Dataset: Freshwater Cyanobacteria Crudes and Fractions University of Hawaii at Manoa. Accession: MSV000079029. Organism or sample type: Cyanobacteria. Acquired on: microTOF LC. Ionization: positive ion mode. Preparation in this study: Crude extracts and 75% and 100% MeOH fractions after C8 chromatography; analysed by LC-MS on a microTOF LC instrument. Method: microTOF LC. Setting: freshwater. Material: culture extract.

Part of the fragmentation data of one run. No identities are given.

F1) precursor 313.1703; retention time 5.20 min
- 313.1745,999
- 295.9074,171
- 295.1950,152
- 275.2702,354
- 273.8864,164
- 264.9511,139
- 263.1074,145
- 251.8967,152
- 245.8629,177
- 228.9809,133
- 214.1334,190
- 212.8666,171
- 197.0716,171
- 194.0319,164

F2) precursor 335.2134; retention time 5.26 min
- 335.2087,376
- 333.1982,999
- 322.8813,115
- 312.9240,214
- 299.9089,158
- 294.9112,280
- 290.1567,92
- 286.8891,105
- 258.8954,211
- 256.8582,105
- 255.8681,102
- 255.0836,102
- 242.0693,99
- 193.8898,105

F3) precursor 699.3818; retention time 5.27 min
- 699.3840,999
- 697.3661,213
- 696.9208,51
- 696.4213,103
- 695.9252,98
- 672.5662,55
- 577.8446,51
- 571.2311,86
- 512.7034,53
- 512.2906,110
- 511.2835,103
- 429.1618,78
- 269.0969,51
- 243.0736,58

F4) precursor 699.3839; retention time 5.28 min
- 699.3856,999
- 697.3738,202
- 696.9135,149
- 696.4246,210
- 695.9108,205
- 690.7903,105
- 681.3566,161
- 678.3809,156
- 643.9952,102
- 586.3959,105
- 562.8193,118
- 553.0473,102
- 429.1703,136
- 379.1200,102

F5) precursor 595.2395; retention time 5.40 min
- 595.2375,999
- 535.2103,123
- 468.1776,79
- 455.6829,81
- 375.0167,178
- 331.2096,163
- 313.1984,117
- 300.9883,319
- 299.9565,88
- 295.1887,167
- 282.9726,253
- 264.9681,229
- 258.9671,106
- 182.9962,90

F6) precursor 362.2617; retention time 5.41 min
- 339.9010,702
- 339.1258,723
- 330.3786,829
- 329.8690,999
- 311.1209,616
- 301.1360,702
- 297.8955,638
- 290.1024,659
- 276.3183,638
- 264.9615,702
- 261.0846,914
- 260.1893,659
- 247.0738,638
- 243.8579,680

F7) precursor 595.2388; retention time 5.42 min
- 595.2364,999
- 535.2136,55
- 375.0179,61
- 369.2286,65
- 357.0099,48
- 331.2097,170
- 313.2065,104
- 300.9874,73
- 295.1932,89
- 282.9742,144
- 265.9690,41
- 264.9638,170
- 246.9549,73
- 240.9697,32

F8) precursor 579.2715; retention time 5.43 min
- 579.2753,204
- 446.6722,36
- 395.2673,36
- 362.1728,34
- 359.0496,38
- 354.2635,242
- 353.2580,999
- 341.0555,52
- 327.1680,38
- 309.1848,37
- 300.1000,32
- 248.9947,74
- 245.2263,35
- 230.9870,41

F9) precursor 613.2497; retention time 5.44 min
- 613.2496,268
- 596.2467,166
- 595.2375,999
- 513.8032,128
- 477.2137,117
- 439.1659,120
- 369.1991,126
- 331.8866,114
- 331.2079,120
- 313.2039,140
- 300.9845,291
- 293.0414,120
- 282.9789,148
- 264.9639,200

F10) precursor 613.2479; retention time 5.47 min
- 613.2476,291
- 596.2351,487
- 595.2385,999
- 569.3258,118
- 480.7434,115
- 412.1555,118
- 375.0168,118
- 356.2046,115
- 313.2055,195
- 304.8673,115
- 300.9892,227
- 282.9772,256
- 267.0929,115
- 264.9670,221

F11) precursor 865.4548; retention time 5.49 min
- 863.4925,79
- 615.2372,44
- 614.2523,159
- 613.2451,219
- 601.2523,90
- 597.2381,86
- 596.2408,260
- 595.2391,999
- 535.2116,46
- 455.1931,35
- 331.2094,51
- 300.9841,62
- 284.9680,42
- 264.9655,64

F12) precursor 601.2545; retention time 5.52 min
- 599.1998,155
- 597.2309,235
- 596.2280,142
- 595.2167,457
- 546.2338,132
- 475.3099,129
- 421.2276,142
- 409.7159,129
- 356.6651,142
- 351.1727,179
- 347.1565,159
- 345.0099,175
- 331.2051,172
- 270.9734,999

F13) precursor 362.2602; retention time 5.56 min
- 362.2599,999
- 360.2343,89
- 359.1720,87
- 329.8690,139
- 323.9219,78
- 321.8601,75
- 289.9939,75
- 286.0128,89
- 277.3471,103
- 277.1348,80
- 260.9096,89
- 259.2134,87
- 235.8907,80
- 233.0794,73

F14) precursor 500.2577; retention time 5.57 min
- 497.2735,260
- 483.2345,285
- 481.2327,363
- 368.8663,587
- 367.1718,339
- 356.6717,260
- 350.1549,406
- 349.1651,811
- 347.1472,315
- 332.8419,260
- 331.1689,999
- 325.1664,497
- 311.1322,297
- 276.1276,248

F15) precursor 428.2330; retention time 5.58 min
- 346.2058,126
- 333.1653,149
- 327.1753,176
- 325.1545,163
- 312.2013,136
- 310.1730,143
- 309.1686,999
- 308.1555,143
- 307.1534,206
- 292.1634,126
- 291.1632,206
- 240.0997,136
- 221.0540,146
- 209.9498,136

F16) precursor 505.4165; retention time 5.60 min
- 505.4188,999
- 488.4011,107
- 487.4109,95
- 469.4056,91
- 467.1479,62
- 407.3125,97
- 393.2916,142
- 390.3428,66
- 389.3318,104
- 357.1557,59
- 313.2639,65
- 309.1715,84
- 293.2426,62
- 265.2129,64

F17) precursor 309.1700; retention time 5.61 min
- 309.1694,999
- 293.2012,209
- 292.1654,137
- 291.1540,675
- 272.1170,120
- 261.1568,115
- 228.0558,111
- 227.0269,124
- 225.1195,171
- 220.0694,115
- 216.1062,111
- 196.0707,115
- 179.0765,107
- 168.0427,196

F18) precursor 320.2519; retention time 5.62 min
- 320.2509,999
- 310.1811,352
- 309.1684,987
- 307.1534,167
- 296.1597,231
- 292.1582,144
- 291.1554,294
- 280.2209,173
- 275.1751,144
- 235.0983,266
- 223.0964,144
- 215.9188,167
- 181.0954,139
- 157.0560,191

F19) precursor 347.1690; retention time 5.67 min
- 345.2011,153
- 343.1718,244
- 331.2082,332
- 325.1592,393
- 312.0775,153
- 311.0591,679
- 295.1914,153
- 294.0499,149
- 293.0491,999
- 275.1520,385
- 266.1546,339
- 228.0452,153
- 219.0202,179
- 201.0018,240

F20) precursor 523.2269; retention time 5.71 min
- 523.2303,611
- 490.2287,305
- 468.1942,363
- 467.2066,875
- 465.7532,314
- 449.1835,644
- 444.1763,322
- 431.1886,380
- 383.1771,330
- 347.1673,627
- 330.0781,999
- 325.0818,314
- 301.8363,347
- 210.9643,371

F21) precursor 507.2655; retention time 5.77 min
- 507.2607,999
- 433.2267,127
- 426.7906,119
- 419.1678,219
- 415.2120,174
- 347.1466,208
- 341.2539,133
- 314.2722,169
- 313.2666,564
- 311.1608,133
- 292.1182,119
- 269.0342,166
- 261.0641,130
- 194.9921,130

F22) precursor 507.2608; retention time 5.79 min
- 507.2599,999
- 490.7465,130
- 489.2437,116
- 465.1326,147
- 437.1794,194
- 433.2158,192
- 415.2134,232
- 382.1504,140
- 347.1431,142
- 322.8788,133
- 314.2782,232
- 313.2664,682
- 291.1055,111
- 269.0345,133

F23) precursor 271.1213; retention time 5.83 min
- 268.8879,103
- 268.0418,113
- 260.9611,83
- 248.9310,142
- 246.9136,137
- 233.9366,78
- 225.2056,162
- 224.2077,215
- 223.9160,34
- 223.2010,999
- 223.0774,34
- 221.9933,39
- 183.1342,171
- 173.9275,186

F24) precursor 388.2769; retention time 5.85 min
- 388.2778,999
- 386.2611,152
- 343.1675,267
- 338.8794,88
- 331.1322,75
- 325.1654,374
- 323.8531,154
- 307.1543,229
- 305.8253,79
- 289.1370,90
- 272.8766,79
- 253.8735,86
- 219.9465,83
- 173.0375,105

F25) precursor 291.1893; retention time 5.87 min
- 291.1881,999
- 279.1229,105
- 271.9173,209
- 268.8983,168
- 262.9833,93
- 249.0819,93
- 247.0438,58
- 234.9029,134
- 225.0430,174
- 223.0583,157
- 215.8813,197
- 206.8734,105
- 186.9235,93
- 183.0307,99

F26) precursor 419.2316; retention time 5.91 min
- 353.1902,505
- 347.1654,270
- 336.1903,333
- 335.1833,999
- 332.1102,204
- 331.1635,310
- 327.1734,208
- 317.1605,270
- 309.1713,239
- 291.1672,286
- 279.1205,196
- 241.0754,349
- 233.0794,192
- 223.0583,204

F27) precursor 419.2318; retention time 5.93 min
- 367.1711,386
- 353.1977,646
- 349.1550,521
- 347.1628,266
- 335.1862,999
- 331.1597,521
- 317.1743,657
- 309.1594,391
- 292.1703,429
- 277.1094,358
- 275.0271,250
- 259.0862,538
- 243.1183,255
- 241.0692,614

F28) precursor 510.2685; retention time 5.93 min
- 508.2649,438
- 507.2701,980
- 402.1976,253
- 383.1620,604
- 382.1520,395
- 373.1857,259
- 331.1206,296
- 323.1476,240
- 321.0352,247
- 313.2748,999
- 295.1913,247
- 243.1119,302
- 237.0769,247
- 188.0495,253

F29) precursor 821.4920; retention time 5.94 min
- 821.4843,999
- 819.4719,262
- 818.4015,66
- 790.7908,67
- 591.4882,107
- 577.2234,77
- 523.2299,164
- 511.2845,179
- 464.9144,66
- 446.0188,82
- 426.2215,103
- 313.2738,85
- 254.0665,62
- 229.0677,66

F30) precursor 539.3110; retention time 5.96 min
- 539.3096,999
- 537.3176,49
- 536.8131,31
- 536.3019,31
- 500.2768,32
- 436.6896,41
- 428.1746,31
- 413.4897,48
- 401.2160,40
- 357.0233,42
- 348.0468,33
- 325.1560,31
- 301.1018,34
- 267.1451,35

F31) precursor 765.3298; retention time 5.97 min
- 765.3303,999
- 763.3325,139
- 762.4659,158
- 654.3902,152
- 595.2351,171
- 592.4827,155
- 591.4813,149
- 577.2302,335
- 528.1108,152
- 351.1875,133
- 313.2800,158
- 309.2349,168
- 301.9914,142
- 300.9842,142

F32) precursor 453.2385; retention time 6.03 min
- 453.2433,999
- 451.2847,303
- 420.6628,247
- 419.0953,168
- 400.7310,174
- 370.8706,236
- 369.1820,286
- 353.1793,253
- 297.6866,163
- 269.0970,253
- 265.1215,191
- 255.1244,174
- 240.1590,241
- 227.0846,180

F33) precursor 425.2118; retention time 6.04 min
- 349.1559,408
- 347.1670,436
- 344.1685,359
- 331.2032,401
- 327.1814,422
- 325.1817,506
- 313.2744,450
- 307.1336,373
- 297.0854,999
- 291.1482,464
- 249.0608,879
- 231.0524,886
- 214.0401,387
- 213.0403,373

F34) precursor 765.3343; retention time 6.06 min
- 765.3345,999
- 763.3226,141
- 595.2320,215
- 592.4912,158
- 591.4825,442
- 582.4069,245
- 577.2338,365
- 510.0965,151
- 369.1985,154
- 309.2461,144
- 302.2020,181
- 301.0857,151
- 300.9776,198
- 227.0523,211

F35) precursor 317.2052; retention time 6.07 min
- 317.2052,999
- 281.1608,166
- 276.9545,116
- 274.9002,126
- 259.9221,172
- 258.0754,126
- 257.8502,161
- 250.8558,166
- 248.9411,151
- 241.0588,121
- 239.1228,146
- 235.0593,131
- 217.0349,172
- 215.8720,187

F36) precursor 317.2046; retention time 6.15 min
- 298.1267,609
- 296.8952,975
- 285.1188,682
- 277.0712,682
- 265.1276,853
- 255.1244,950
- 250.8659,829
- 249.1222,780
- 243.0821,999
- 223.1155,804
- 212.0490,634
- 211.0940,756
- 205.0163,609
- 185.0457,707

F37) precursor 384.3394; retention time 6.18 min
- 384.3370,999
- 343.2057,115
- 338.1939,76
- 337.1976,72
- 331.2135,163
- 324.8749,98
- 313.1934,65
- 307.8353,65
- 301.1501,65
- 271.8437,76
- 271.1400,72
- 248.0970,74
- 231.0499,81
- 226.8445,94

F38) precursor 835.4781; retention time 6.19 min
- 835.4705,583
- 833.4843,999
- 832.4820,406
- 831.4706,409
- 818.4737,162
- 815.4536,168
- 732.3619,136
- 695.3624,155
- 692.8696,136
- 559.7236,133
- 511.2813,143
- 418.2084,250
- 347.1792,143
- 345.2221,152

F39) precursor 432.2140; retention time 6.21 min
- 347.1668,320
- 338.6565,222
- 335.1784,239
- 331.1971,250
- 313.2717,264
- 304.0936,707
- 293.0524,264
- 267.0756,218
- 263.0760,654
- 246.0729,306
- 245.0691,999
- 227.0562,700
- 223.0661,345
- 209.0471,398

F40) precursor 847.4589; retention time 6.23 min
- 847.4631,999
- 845.5006,164
- 843.4820,71
- 696.3946,59
- 659.3588,154
- 591.2105,62
- 577.2780,74
- 551.2589,66
- 547.2499,136
- 517.3205,68
- 516.3111,87
- 515.3139,213
- 347.1855,89
- 313.2729,57

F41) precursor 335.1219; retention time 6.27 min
- 335.1196,999
- 333.2701,78
- 312.9227,95
- 311.0536,95
- 288.8878,113
- 287.1568,81
- 264.0699,98
- 260.8479,90
- 247.1039,101
- 232.9238,92
- 232.1073,95
- 223.9352,84
- 222.0883,95
- 215.9563,107

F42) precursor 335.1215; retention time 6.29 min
- 319.2010,543
- 308.8987,717
- 290.9066,587
- 288.9095,543
- 279.0590,999
- 276.8990,565
- 263.1281,630
- 261.0538,847
- 255.8886,760
- 247.1140,674
- 231.1080,717
- 212.9132,587
- 204.8885,522
- 189.0562,630

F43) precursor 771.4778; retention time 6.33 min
- 771.4781,999
- 685.3704,18
- 684.6555,14
- 672.6822,16
- 614.0527,15
- 587.3227,16
- 525.5740,15
- 520.5443,15
- 465.5469,15
- 437.2470,15
- 419.2259,16
- 313.1144,14
- 309.2349,18
- 295.0857,27

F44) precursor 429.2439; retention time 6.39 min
- 383.1664,999
- 365.1486,364
- 347.1369,311
- 329.1373,288
- 313.2711,494
- 289.0937,411
- 287.1102,317
- 285.1046,282
- 257.0761,264
- 251.1021,388
- 231.0914,323
- 211.0553,464
- 210.2428,282
- 118.8922,270

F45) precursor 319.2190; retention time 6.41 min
- 319.2204,999
- 317.1727,143
- 314.2095,113
- 288.8986,128
- 275.1963,157
- 233.1087,148
- 232.1753,123
- 225.0813,138
- 220.1357,148
- 216.8941,148
- 210.0856,128
- 207.8832,162
- 203.9862,128
- 164.9500,108

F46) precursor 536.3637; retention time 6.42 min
- 536.3626,999
- 518.3561,216
- 412.2722,101
- 391.9113,104
- 364.8467,118
- 353.2872,104
- 342.0316,110
- 341.2921,104
- 339.2785,104
- 308.1933,131
- 273.0011,107
- 243.0623,110
- 221.2247,104
- 184.0724,178

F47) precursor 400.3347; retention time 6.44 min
- 400.3342,999
- 398.3415,120
- 382.3335,121
- 340.3243,65
- 339.3399,211
- 338.3344,387
- 304.8340,63
- 297.1479,65
- 292.3544,71
- 273.0222,65
- 272.8853,80
- 258.9056,71
- 245.9229,63
- 219.0399,63

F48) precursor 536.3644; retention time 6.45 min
- 536.3632,999
- 518.3571,401
- 493.1731,177
- 359.2068,213
- 320.0444,182
- 318.1768,193
- 313.2683,219
- 289.0503,193
- 286.8544,187
- 259.0698,172
- 258.0959,198
- 254.1734,182
- 227.0631,177
- 184.0701,453

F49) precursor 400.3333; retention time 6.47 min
- 400.3361,999
- 397.2930,51
- 371.1935,52
- 348.1420,58
- 339.3394,173
- 338.3358,447
- 336.3261,58
- 317.9949,42
- 311.8749,55
- 291.0697,39
- 283.3534,48
- 253.1779,44
- 247.0839,42
- 190.9453,49

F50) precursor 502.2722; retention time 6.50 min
- 440.2220,707
- 385.1827,560
- 369.1805,804
- 367.1739,755
- 353.1924,548
- 349.6661,585
- 340.8891,512
- 315.1028,512
- 294.1388,719
- 285.8836,500
- 284.1235,999
- 279.0378,560
- 239.2245,548
- 229.0716,573

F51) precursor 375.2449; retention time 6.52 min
- 375.2445,999
- 355.2189,56
- 353.6827,56
- 350.2027,118
- 335.1697,70
- 303.1394,72
- 293.9589,63
- 276.9758,57
- 273.1170,50
- 266.8430,54
- 261.1465,48
- 251.1504,63
- 218.0881,57
- 183.9461,56

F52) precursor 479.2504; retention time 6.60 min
- 470.7409,298
- 470.2423,291
- 344.1502,440
- 343.1738,522
- 336.1575,373
- 325.1647,999
- 320.9460,328
- 309.1710,626
- 307.1534,336
- 297.1272,432
- 269.0812,291
- 255.0430,306
- 241.0449,343
- 161.0274,298

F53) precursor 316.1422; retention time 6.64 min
- 316.1439,999
- 303.1174,241
- 301.1187,642
- 280.1678,206
- 266.1493,367
- 265.1428,994
- 254.1479,196
- 252.1629,417
- 238.1137,662
- 225.1100,226
- 224.1032,251
- 223.0908,256
- 211.0921,306
- 186.1052,196

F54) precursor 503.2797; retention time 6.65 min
- 459.5012,223
- 387.1960,999
- 375.1621,429
- 369.1861,467
- 366.1597,353
- 365.1487,212
- 363.1376,315
- 351.1759,538
- 332.6885,233
- 313.2688,310
- 274.0343,228
- 269.1027,315
- 251.0948,239
- 247.0882,217

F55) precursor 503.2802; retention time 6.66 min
- 388.2208,556
- 387.1967,961
- 375.6558,310
- 375.1612,646
- 369.1891,999
- 365.1540,604
- 352.1730,289
- 351.1821,668
- 333.1789,337
- 313.2678,465
- 294.1466,486
- 269.1003,272
- 251.0883,582
- 239.2339,347

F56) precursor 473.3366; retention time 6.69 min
- 473.3362,999
- 471.3336,264
- 449.2693,93
- 447.8439,96
- 420.2316,84
- 397.9031,84
- 373.1489,82
- 300.1333,93
- 296.8733,110
- 280.6907,84
- 270.0809,84
- 268.0732,103
- 248.0569,96
- 227.0078,100

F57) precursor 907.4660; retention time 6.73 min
- 907.4596,999
- 905.4454,231
- 839.4843,126
- 779.3423,129
- 651.2208,186
- 595.2310,180
- 587.4551,144
- 577.2246,408
- 440.8000,120
- 425.1988,126
- 387.2072,144
- 369.1927,138
- 351.1936,147
- 282.9817,174

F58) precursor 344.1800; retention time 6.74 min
- 342.2726,429
- 341.2544,562
- 313.2686,586
- 312.8889,157
- 312.2465,142
- 300.8958,237
- 279.8583,161
- 266.1355,145
- 249.0624,555
- 246.8636,161
- 231.0494,999
- 214.0476,149
- 213.0397,731
- 195.0321,184

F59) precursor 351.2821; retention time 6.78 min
- 351.2833,999
- 348.2791,108
- 327.1655,104
- 325.2543,128
- 309.1677,128
- 290.8631,116
- 281.1822,128
- 277.1986,104
- 261.1259,136
- 245.8630,169
- 245.1139,173
- 235.0984,100
- 207.1486,96
- 205.0529,116

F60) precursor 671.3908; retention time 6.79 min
- 671.3895,999
- 669.3962,146
- 663.8990,102
- 645.9221,109
- 594.8548,141
- 497.3024,107
- 495.7158,87
- 454.2418,87
- 451.1223,112
- 381.0838,87
- 375.2946,87
- 348.2134,87
- 347.9874,92
- 278.1866,92
